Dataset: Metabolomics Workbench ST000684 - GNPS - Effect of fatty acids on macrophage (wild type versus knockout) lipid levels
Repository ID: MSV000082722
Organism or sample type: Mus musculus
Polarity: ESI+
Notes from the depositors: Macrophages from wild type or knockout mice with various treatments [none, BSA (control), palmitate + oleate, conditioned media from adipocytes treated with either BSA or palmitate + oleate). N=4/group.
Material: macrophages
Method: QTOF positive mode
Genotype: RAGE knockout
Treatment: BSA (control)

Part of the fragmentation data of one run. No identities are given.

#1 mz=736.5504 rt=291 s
# m/z (Th),relative abundance
124.998,2
184.072,62
309.242,3
313.271,4
496.330,4
531.438,6
547.471,100
553.417,3
577.510,2
595.505,2
595.528,5
677.408,2
701.564,2
719.490,11

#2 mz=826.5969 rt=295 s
# m/z (Th),relative abundance
149.021,1
184.072,12
325.271,1
387.288,1
391.284,5
419.314,5
436.341,1
643.535,1
667.528,1
685.553,1
767.513,1
768.536,1
808.583,27
826.594,100

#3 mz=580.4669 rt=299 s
# m/z (Th),relative abundance
59.062,5
104.107,1
184.075,1
301.141,27
302.144,27
545.473,1
563.356,1
563.464,1
580.466,100

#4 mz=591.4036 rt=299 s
# m/z (Th),relative abundance
59.063,7
313.118,3
313.153,3
368.339,5
428.302,2
509.181,2
533.349,100
535.470,3
556.385,2
559.464,3
573.418,3
573.461,8
574.404,4
591.407,90

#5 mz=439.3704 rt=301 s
# m/z (Th),relative abundance
59.062,28
88.112,12
102.126,3
239.147,4
357.253,2
376.324,3
379.305,2
381.327,4
398.285,5
407.355,3
421.367,5
421.397,3
422.357,9
439.371,100

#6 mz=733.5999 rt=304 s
# m/z (Th),relative abundance
184.071,29
455.309,3
519.495,1
548.473,6
574.479,2
592.506,10
674.243,1
675.541,100
715.524,1

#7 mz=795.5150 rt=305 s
# m/z (Th),relative abundance
184.073,6
313.272,35
385.276,29
483.248,3
517.468,32
610.485,7
623.499,3
678.498,9
737.494,4
737.521,6
737.552,4
777.510,7
777.549,4
795.523,100

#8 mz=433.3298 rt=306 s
# m/z (Th),relative abundance
57.072,22
71.087,23
85.101,28
127.146,27
141.166,34
149.023,100
188.164,9
275.147,8
275.167,15
289.179,36
293.170,14
293.188,8
307.207,9
416.204,24

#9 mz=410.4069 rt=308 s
# m/z (Th),relative abundance
59.062,60
71.088,15
132.137,48
149.022,90
150.023,37
151.030,48
195.128,17
281.165,38
323.197,26
375.366,14
392.352,14
392.409,19
393.290,100
393.357,19

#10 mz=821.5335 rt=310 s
# m/z (Th),relative abundance
184.073,2
311.237,2
339.289,100
340.290,1
385.273,58
386.278,1
638.472,1
649.519,6
762.477,1
763.606,1
785.518,1
803.528,7
818.884,1
821.539,100

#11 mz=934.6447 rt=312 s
# m/z (Th),relative abundance
415.174,4
471.239,6
527.300,11
563.227,3
581.238,5
619.290,3
637.301,9
675.351,5
693.359,15
731.415,9
749.427,22
805.489,7
861.552,2
934.642,100

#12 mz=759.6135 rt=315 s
# m/z (Th),relative abundance
184.074,28
313.285,1
519.465,1
574.493,6
618.516,6
618.543,1
683.533,2
701.558,100
741.510,1
741.546,1
741.574,2

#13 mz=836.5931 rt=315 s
# m/z (Th),relative abundance
184.072,13
575.504,1
576.506,4
651.532,3
778.540,100
818.597,2
836.596,40

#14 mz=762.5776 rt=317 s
# m/z (Th),relative abundance
184.073,16
621.547,1
704.523,100
762.579,25

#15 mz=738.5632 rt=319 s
# m/z (Th),relative abundance
184.073,10
549.488,100
721.498,10
738.561,58

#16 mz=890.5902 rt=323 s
# m/z (Th),relative abundance
184.074,3
387.289,81
389.304,91
391.318,3
415.319,5
613.521,13
701.559,5
832.567,6
837.539,6
855.536,6
855.567,12
873.490,5
873.558,41
890.598,100

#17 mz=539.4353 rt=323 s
# m/z (Th),relative abundance
59.063,22
149.096,5
189.087,10
191.107,22
208.129,10
234.102,3
252.123,22
261.117,26
301.141,5
522.421,100
522.480,4
539.443,100

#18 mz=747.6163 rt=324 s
# m/z (Th),relative abundance
184.073,24
575.500,3
689.560,100

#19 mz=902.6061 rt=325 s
# m/z (Th),relative abundance
339.289,7
625.518,100
626.526,1
885.549,18

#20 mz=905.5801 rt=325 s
# m/z (Th),relative abundance
339.289,3
340.294,4
341.293,3
342.303,1
625.520,9
626.523,58
627.525,51
628.529,100
804.551,1
887.539,1
888.558,31
905.586,50

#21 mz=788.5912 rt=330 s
# m/z (Th),relative abundance
184.073,14
313.272,3
599.504,51
603.529,4
730.538,100
771.518,6
788.583,28

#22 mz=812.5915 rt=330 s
# m/z (Th),relative abundance
184.072,14
625.525,5
626.524,7
627.525,43
671.557,3
752.131,1
754.540,100
794.565,1
794.606,2

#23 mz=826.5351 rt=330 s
# m/z (Th),relative abundance
184.073,4
621.488,1
641.526,1
643.469,12
767.459,16
768.564,1
808.583,11
826.543,100

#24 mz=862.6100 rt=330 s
# m/z (Th),relative abundance
184.072,10
602.522,4
804.555,100
862.607,26

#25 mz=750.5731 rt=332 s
# m/z (Th),relative abundance
184.072,19
313.273,7
314.277,6
339.290,6
340.293,7
565.515,2
691.430,1
692.523,100
732.514,1

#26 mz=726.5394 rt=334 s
# m/z (Th),relative abundance
146.980,11
184.072,34
521.453,30
537.487,84
543.437,90
585.481,6
667.434,100
709.490,5
709.521,5

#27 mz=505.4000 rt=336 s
# m/z (Th),relative abundance
59.062,26
431.349,3
463.277,1
505.401,100

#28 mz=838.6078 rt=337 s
# m/z (Th),relative abundance
184.073,12
653.540,5
697.515,2
780.555,100
838.605,26

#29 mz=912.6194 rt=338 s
# m/z (Th),relative abundance
184.073,9
635.536,20
854.570,100
895.577,7
912.620,28

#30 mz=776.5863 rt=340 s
# m/z (Th),relative abundance
184.072,18
339.290,18
340.292,19
496.342,1
591.524,2
604.539,1
718.537,100
758.530,1
776.580,45

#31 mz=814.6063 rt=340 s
# m/z (Th),relative abundance
184.073,17
625.516,3
629.548,1
631.463,2
755.465,3
756.554,100
814.596,70

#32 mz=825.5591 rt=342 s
# m/z (Th),relative abundance
184.072,8
339.289,48
342.308,5
389.306,38
626.533,10
638.485,4
639.512,6
639.562,8
640.535,100
703.582,5
780.536,4
807.558,8
807.615,3
825.560,98

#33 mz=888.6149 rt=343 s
# m/z (Th),relative abundance
184.072,5
611.539,100
628.542,6
830.565,65
871.574,33

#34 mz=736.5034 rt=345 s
# m/z (Th),relative abundance
184.072,13
326.272,1
482.347,1
482.371,1
551.502,100
595.468,1

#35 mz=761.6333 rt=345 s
# m/z (Th),relative abundance
184.073,24
576.509,2
685.569,1
703.575,100
761.625,15

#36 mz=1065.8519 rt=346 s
# m/z (Th),relative abundance
184.073,16
542.492,4
666.485,14
667.485,1
703.573,100
704.582,22
725.557,72
726.561,14
1065.848,20

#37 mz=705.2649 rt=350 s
# m/z (Th),relative abundance
86.097,2
124.999,3
184.073,100
185.076,44
186.078,20
687.573,7
703.336,3

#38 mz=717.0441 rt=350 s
# m/z (Th),relative abundance
146.983,3
184.073,74
185.078,6
478.333,3
523.468,4
545.449,9
669.451,15
704.579,4
706.537,100
707.542,15
708.555,15
709.536,5
710.550,3
717.047,4

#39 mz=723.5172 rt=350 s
# m/z (Th),relative abundance
184.072,4
185.076,1
313.270,2
538.494,1
551.503,100
582.496,2
706.550,2
723.515,11

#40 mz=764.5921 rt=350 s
# m/z (Th),relative abundance
184.073,17
577.520,3
578.523,4
579.526,22
623.505,15
706.539,100

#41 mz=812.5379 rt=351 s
# m/z (Th),relative abundance
625.513,1
626.520,2
627.536,100
671.503,12
812.542,74

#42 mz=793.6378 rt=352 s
# m/z (Th),relative abundance
184.072,27
337.273,2
338.279,3
339.290,11
340.293,9
341.302,3
342.304,3
652.535,3
706.537,100
708.556,2
740.542,5
758.535,3
775.533,3
776.547,8

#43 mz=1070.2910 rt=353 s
# m/z (Th),relative abundance
199.156,10
201.152,31
202.179,12
498.338,31
498.354,16
706.498,23
706.556,100
707.537,18
728.502,28
728.519,16
728.533,33
732.545,19
738.527,14
869.389,77

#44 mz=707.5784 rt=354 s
# m/z (Th),relative abundance
86.097,2
125.000,5
184.073,100
185.076,35
705.284,6

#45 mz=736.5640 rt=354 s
# m/z (Th),relative abundance
184.073,13
185.077,5
186.077,6
187.082,1
551.503,16
678.546,4
732.554,1
736.565,100

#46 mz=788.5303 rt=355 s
# m/z (Th),relative abundance
184.073,1
265.252,1
339.287,1
352.285,1
361.275,4
603.537,100
647.506,54
730.542,1
788.538,99

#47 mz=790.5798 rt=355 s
# m/z (Th),relative abundance
184.073,15
369.353,6
404.388,3
605.540,2
732.554,100

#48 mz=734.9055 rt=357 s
# m/z (Th),relative abundance
86.097,2
124.999,5
184.072,100
185.076,39
186.077,18
732.213,3

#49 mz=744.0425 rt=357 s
# m/z (Th),relative abundance
125.000,3
146.979,2
184.072,100
549.486,4
571.466,6
572.474,5
695.444,3
696.453,6
696.478,3
732.554,43
733.553,41
734.561,7
742.180,5
744.041,11

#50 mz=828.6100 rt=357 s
# m/z (Th),relative abundance
146.981,4
184.072,24
623.507,11
645.482,92
769.475,100
770.564,20

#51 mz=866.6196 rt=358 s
# m/z (Th),relative abundance
184.074,15
185.074,1
754.561,1
805.960,1
807.570,5
808.577,50
848.643,1
863.888,1
866.624,100

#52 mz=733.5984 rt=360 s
# m/z (Th),relative abundance
86.098,3
125.000,9
166.063,2
184.073,100
185.075,44
497.342,3
550.491,2
731.217,11

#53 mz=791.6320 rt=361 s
# m/z (Th),relative abundance
184.073,14
185.076,2
369.352,1
370.355,1
603.539,1
604.538,2
605.542,2
606.547,6
650.522,13
732.553,9
733.558,100
754.537,1

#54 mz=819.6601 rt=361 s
# m/z (Th),relative abundance
184.073,14
185.078,1
732.553,100
734.564,1
761.582,4

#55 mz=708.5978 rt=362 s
# m/z (Th),relative abundance
125.000,1
184.072,23
185.075,10
186.077,7
187.081,1
523.469,1
551.499,1
708.596,100

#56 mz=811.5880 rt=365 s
# m/z (Th),relative abundance
184.072,6
185.076,2
186.078,2
341.305,9
625.528,2
626.521,26
627.535,100
670.546,1
811.590,83

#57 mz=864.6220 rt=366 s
# m/z (Th),relative abundance
184.073,14
522.525,3
540.542,19
587.567,3
604.564,3
679.567,100
680.591,3
723.533,19
723.569,3
733.574,3
782.569,25
804.546,8
806.567,83
846.661,2

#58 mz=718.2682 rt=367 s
# m/z (Th),relative abundance
86.097,2
124.999,4
184.072,100
185.075,31
700.580,8
716.299,4

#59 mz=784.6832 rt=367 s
# m/z (Th),relative abundance
86.097,3
124.999,7
184.072,100
185.075,54
186.077,28
497.342,2
498.347,2
782.073,10

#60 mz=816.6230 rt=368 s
# m/z (Th),relative abundance
184.073,16
341.308,1
627.537,21
629.544,2
630.548,1
631.559,3
758.571,100
783.583,2
784.566,1
799.545,2

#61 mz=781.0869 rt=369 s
# m/z (Th),relative abundance
146.982,11
184.073,31
575.505,10
576.506,19
591.541,14
592.540,60
597.489,34
598.492,68
621.490,9
721.479,31
722.483,100
745.467,5
758.570,54
764.553,5

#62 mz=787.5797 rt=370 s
# m/z (Th),relative abundance
184.073,9
185.077,4
186.078,3
187.080,1
601.528,1
602.524,6
603.536,31
646.488,5
646.546,2
744.469,3
782.567,2
787.590,100

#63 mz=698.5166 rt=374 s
# m/z (Th),relative abundance
309.249,3
311.260,7
313.270,4
335.259,13
336.234,4
337.274,13
362.246,8
363.288,9
364.259,6
386.247,3
388.262,5
486.302,2
557.489,16
698.511,100

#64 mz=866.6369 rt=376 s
# m/z (Th),relative abundance
184.073,14
606.558,1
680.568,1
681.571,8
808.586,100
809.587,1
866.629,59

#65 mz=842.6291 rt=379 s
# m/z (Th),relative abundance
124.999,1
184.073,16
784.586,20
839.933,1
842.626,100

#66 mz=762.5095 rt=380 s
# m/z (Th),relative abundance
164.008,1
184.072,7
313.275,1
387.289,1
577.521,51
599.502,3
621.486,14
639.498,1
704.573,1
719.462,8
762.516,100

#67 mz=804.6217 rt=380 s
# m/z (Th),relative abundance
184.073,16
605.548,1
619.556,2
663.532,3
745.484,1
746.570,100
784.585,1
804.613,47

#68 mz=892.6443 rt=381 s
# m/z (Th),relative abundance
184.072,14
615.570,1
809.588,1
834.602,100
835.623,1
892.647,83

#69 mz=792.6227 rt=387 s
# m/z (Th),relative abundance
184.072,17
605.550,4
606.553,6
607.557,29
651.534,100
652.536,3
734.569,52

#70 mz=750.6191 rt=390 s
# m/z (Th),relative abundance
184.072,7
364.261,36
365.265,47
366.268,23
385.274,53
386.278,100
387.281,79
509.284,7
510.287,8
607.510,4
608.513,7
609.516,53
732.523,9
750.619,9

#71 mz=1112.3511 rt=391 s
# m/z (Th),relative abundance
184.074,10
697.459,7
734.521,15
734.559,100
735.541,12
735.582,28
748.549,7
749.143,7
756.553,98
757.505,12
757.561,16
760.588,19
762.570,7
1094.823,6

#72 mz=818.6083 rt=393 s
# m/z (Th),relative abundance
184.073,22
633.573,2
677.549,6
760.587,100
761.589,2
818.611,85

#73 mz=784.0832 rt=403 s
# m/z (Th),relative abundance
125.000,2
184.073,100
185.076,8
599.503,8
642.568,1
643.503,1
643.588,5
725.500,3
741.485,2
760.573,4
762.584,2
782.040,1
782.083,1
782.558,3

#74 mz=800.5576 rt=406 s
# m/z (Th),relative abundance
184.074,2
385.272,25
416.291,15
490.328,1
508.282,1
615.567,4
627.534,1
659.540,9
740.563,1
782.545,1
786.591,1
800.565,100

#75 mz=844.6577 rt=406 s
# m/z (Th),relative abundance
184.072,11
703.566,1
786.602,100
787.599,2
844.652,26

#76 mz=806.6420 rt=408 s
# m/z (Th),relative abundance
184.073,28
578.525,2
607.567,2
620.564,1
621.570,6
651.535,20
665.549,23
666.561,2
719.557,3
719.590,1
748.584,100
749.576,2
786.601,3
792.552,1

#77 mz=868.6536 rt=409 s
# m/z (Th),relative abundance
184.073,10
683.592,9
810.602,100
811.613,2
868.645,41

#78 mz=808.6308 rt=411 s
# m/z (Th),relative abundance
184.073,17
625.520,2
667.563,1
721.596,2
749.513,3
750.592,1
808.621,100

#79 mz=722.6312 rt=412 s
# m/z (Th),relative abundance
124.999,3
184.072,100
185.075,42
186.077,20
720.290,4

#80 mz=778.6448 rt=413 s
# m/z (Th),relative abundance
184.072,17
362.276,2
364.261,4
365.264,5
366.265,2
388.290,2
389.294,1
413.305,5
414.307,11
415.311,9
417.298,2
593.556,3
637.556,47
720.590,100

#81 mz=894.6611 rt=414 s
# m/z (Th),relative abundance
184.073,12
627.534,2
628.541,3
709.621,2
768.536,1
768.575,1
835.597,2
836.618,68
837.620,2
876.651,1
876.717,2
877.617,1
891.784,1
894.662,100

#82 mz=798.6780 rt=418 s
# m/z (Th),relative abundance
184.073,100
185.076,21
186.077,4
613.551,3
655.558,23
656.559,13
657.563,59
780.649,3

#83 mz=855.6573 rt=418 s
# m/z (Th),relative abundance
184.074,11
185.076,1
341.294,2
341.309,2
627.539,31
655.572,2
656.571,9
670.582,6
714.607,8
768.554,35
772.614,1
772.636,2
796.616,8
797.623,100

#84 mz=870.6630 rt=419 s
# m/z (Th),relative abundance
184.073,14
684.602,1
685.605,7
812.619,100
813.622,2
870.663,79

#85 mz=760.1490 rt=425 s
# m/z (Th),relative abundance
125.000,2
184.073,100
185.076,13
619.560,4
742.634,4
758.206,2

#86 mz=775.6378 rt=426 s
# m/z (Th),relative abundance
184.072,7
185.076,2
186.077,1
294.315,4
307.300,4
354.280,1
385.274,100
392.292,56
466.328,2
508.282,8
635.539,34
732.506,2
758.553,5
774.080,1

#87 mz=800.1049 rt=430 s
# m/z (Th),relative abundance
184.073,100
185.078,17
186.080,8
615.562,6
627.532,7
657.574,8
659.581,6
751.542,6
752.534,6
757.516,26
788.615,44
789.616,61
790.620,14
800.105,8

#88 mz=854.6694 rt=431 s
# m/z (Th),relative abundance
184.072,11
361.276,3
362.280,4
392.291,2
612.551,3
655.568,10
669.580,7
752.562,5
753.569,24
794.477,4
796.622,54
797.609,2
811.678,2
854.659,100

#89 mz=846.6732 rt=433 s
# m/z (Th),relative abundance
184.072,10
788.616,100
789.618,1
846.668,23

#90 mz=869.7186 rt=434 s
# m/z (Th),relative abundance
184.072,15
684.600,7
811.669,100
812.676,2
869.717,19

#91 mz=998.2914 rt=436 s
# m/z (Th),relative abundance
281.050,4
341.017,6
355.068,16
371.100,17
429.088,17
445.127,10
503.100,7
579.530,6
720.569,6
815.641,6
921.616,5
940.689,17
963.253,11
998.290,100
